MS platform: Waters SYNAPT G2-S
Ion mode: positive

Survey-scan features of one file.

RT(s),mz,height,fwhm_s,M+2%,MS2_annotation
145,191.143,9.7e3,13,-,
145,131.086,9.1e3,60,-,
145,441.149,7.9e3,16,-,
145,179.106,7.5e3,51,-,
150,428.188,1.4e6,13,-,
150,226.144,2.8e5,13,-,
150,172.097,2.0e5,30,-,
150,180.102,1.8e5,16,-,
150,248.089,1.1e5,34,-,
150,208.097,7.5e4,16,-,
150,180.138,5.9e4,16,-,
150,109.102,4.7e4,13,-,
150,150.091,3.4e4,21,-,
150,296.146,3.4e4,16,-,
150,241.104,3.3e4,16,-,
150,126.091,2.8e4,26,-,
150,151.112,2.6e4,16,-,
150,170.081,2.4e4,25,-,
150,194.080,2.3e4,26,-,
150,123.117,2.3e4,16,-,
150,267.120,2.2e4,43,-,
150,162.091,1.9e4,30,-,
150,207.100,1.6e4,34,-,
150,158.081,1.6e4,35,-,
150,283.113,1.5e4,34,-,
150,380.132,1.3e4,34,-,
150,262.106,1.1e4,16,-,
150,137.096,9.7e3,39,-,
150,264.091,7.7e3,26,-,
150,112.076,7.6e3,26,-,
150,107.086,7.4e3,47,-,
154,366.154,2.2e6,13,-,
154,182.129,3.4e5,13,-,C9H16N3O+
154,190.123,3.4e5,21,-,C12H16NO+
154,174.092,1.1e5,21,-,
154,225.110,6.3e4,18,-,
154,160.076,3.1e4,13,-,
154,343.135,3.1e4,39,-,
154,255.121,2.8e4,21,-,
154,249.110,2.0e4,13,-,
154,153.090,1.7e4,30,-,
154,214.122,1.6e4,26,-,
154,204.102,1.5e4,18,-,
154,265.104,1.5e4,21,-,
154,167.105,1.4e4,34,-,
154,269.135,1.2e4,34,-,
154,148.076,1.2e4,30,-,
154,253.140,1.1e4,21,-,
154,377.153,9.5e3,16,-,
154,232.133,9.3e3,43,-,
154,253.104,8.8e3,21,-,
157,130.066,1.5e6,16,-,
157,319.126,3.0e5,16,-,
157,423.161,2.4e4,16,-,
157,331.134,2.4e4,16,-,
157,211.094,2.2e4,26,-,
157,103.055,1.6e4,25,-,
157,239.089,9.9e3,60,-,
157,330.227,8.8e3,34,-,
162,252.120,3.5e5,17,-,
162,447.091,1.7e5,17,-,
162,196.095,1.1e5,25,-,
162,206.079,7.9e4,17,-,
162,341.120,6.7e4,12,-,
162,371.130,6.0e4,21,-,
162,440.188,4.7e4,17,-,
162,307.115,4.3e4,17,-,
162,223.094,2.3e4,17,-,
162,325.119,2.1e4,30,-,
162,323.109,2.1e4,21,-,
162,251.125,2.1e4,17,-,
162,184.097,1.8e4,21,-,
162,109.065,1.7e4,21,-,
162,155.107,1.1e4,21,-,
162,263.088,8.3e3,42,-,
162,163.112,7.8e3,44,-,
162,238.144,7.7e3,26,-,
162,147.117,7.2e3,60,-,
166,273.075,9.9e5,22,-,
166,238.105,2.4e5,14,-,
166,234.149,1.0e5,14,-,
166,357.151,6.3e4,14,-,
166,107.050,2.7e4,17,-,
166,195.099,2.6e4,17,-,
166,355.172,2.6e4,17,-,
166,176.107,2.4e4,22,-,
166,153.019,1.2e4,21,-,
166,227.070,1.1e4,22,-,
166,217.124,9.9e3,22,-,
166,301.070,9.8e3,30,-,
166,477.101,9.0e3,35,-,
166,193.122,7.4e3,21,-,
166,123.081,7.1e3,21,-,
171,271.060,4.8e5,17,-,C15H11O5+
171,178.086,1.2e5,17,-,C10H12NO2+
171,150.092,6.7e4,17,-,
171,132.081,6.6e4,17,-,
171,239.125,5.7e4,17,-,
171,469.072,3.9e4,26,-,
171,280.115,2.6e4,26,-,
171,131.050,1.6e4,17,-,
171,399.161,1.5e4,21,-,
171,427.191,1.5e4,30,-,
171,165.091,1.2e4,53,-,
171,223.131,9.3e3,21,-,
171,301.121,7.3e3,47,-,
175,208.094,4.2e5,21,-,
175,255.065,3.8e5,12,-,
175,266.136,1.1e5,17,-,
175,226.144,1.1e5,17,-,C12H20NO3+
175,373.146,9.4e4,12,-,
175,248.126,8.4e4,14,-,
175,385.146,7.0e4,21,-,
175,316.211,5.8e4,14,-,
175,180.138,2.7e4,17,-,
175,242.138,2.3e4,26,-,
175,442.173,2.2e4,26,-,
175,197.115,2.0e4,17,-,
175,427.156,1.9e4,21,-,
175,399.125,1.7e4,17,-,
175,170.081,1.1e4,17,-,
175,337.161,9.8e3,30,-,
180,305.110,1.1e5,21,-,
180,239.138,7.2e4,12,-,
180,267.138,6.9e4,12,-,
180,327.177,5.9e4,16,-,
180,134.097,5.7e4,30,-,
180,250.144,3.1e4,47,-,
180,297.166,3.0e4,16,-,
180,197.128,2.1e4,30,-,
180,149.060,1.7e4,21,-,
180,304.119,1.3e4,17,-,
180,121.065,1.1e4,16,-,
180,421.146,9.6e3,21,-,
180,246.112,9.5e3,25,-,
180,159.081,9.1e3,25,-,
180,147.081,9.1e3,30,-,
180,401.177,8.6e3,65,-,
180,283.151,8.0e3,25,-,
184,471.088,1.9e5,30,-,
184,264.120,1.1e5,21,-,
184,285.075,5.0e4,26,-,
184,209.115,3.6e4,17,-,
184,413.176,2.3e4,17,-,
184,282.131,2.3e4,43,-,
184,313.160,2.0e4,21,-,
184,286.107,1.7e4,17,-,
184,369.188,1.1e4,51,-,
184,459.218,7.9e3,38,-,
187,109.102,4.7e4,12,-,
187,371.166,3.6e4,30,-,
187,225.110,3.3e4,16,-,
187,355.172,3.2e4,16,-,
187,351.137,2.0e4,12,-,
187,207.100,1.8e4,16,-,
187,167.106,1.4e4,16,-,
192,252.120,1.4e6,12,-,
192,371.130,2.6e5,17,-,
192,230.078,9.7e4,35,-,
192,212.128,7.1e4,12,-,
192,383.166,4.6e4,21,-,
192,105.070,3.1e4,17,-,
192,195.099,2.1e4,17,-,
192,295.151,1.8e4,84,-,
192,426.177,1.2e4,16,-,
192,383.130,9.8e3,21,-,
192,315.085,9.2e3,17,-,
196,441.114,7.7e5,14,-,
196,220.064,4.1e5,14,-,C8H14NO4S+
196,118.066,2.0e5,22,-,C8H8N+
196,383.111,1.9e5,26,-,
196,270.079,1.8e5,30,-,
196,146.060,1.6e5,30,-,
196,243.101,1.5e5,14,-,
196,123.044,1.1e5,22,-,
196,457.087,7.1e4,17,-,
196,107.050,5.6e4,22,-,
196,416.262,5.1e4,30,-,
196,133.065,4.8e4,14,-,
196,174.091,4.2e4,17,-,
196,147.044,3.6e4,33,-,
196,419.132,2.8e4,17,-,
196,339.121,2.8e4,22,-,
196,123.117,1.9e4,22,-,
196,149.060,1.4e4,17,-,
196,160.076,1.0e4,21,-,
196,285.112,9.7e3,22,-,
196,169.122,7.1e3,38,-,
201,387.161,1.3e5,17,-,
201,175.148,1.0e5,17,-,
201,234.149,6.7e4,21,-,C14H20NO2+
201,409.182,6.2e4,17,-,
201,269.136,4.5e4,17,-,
201,457.203,4.0e4,22,-,
201,372.237,2.4e4,14,-,
201,325.197,2.0e4,22,-,
201,133.102,1.9e4,22,-,
201,357.187,1.8e4,22,-,
201,358.221,1.7e4,21,-,
201,199.021,1.6e4,25,-,
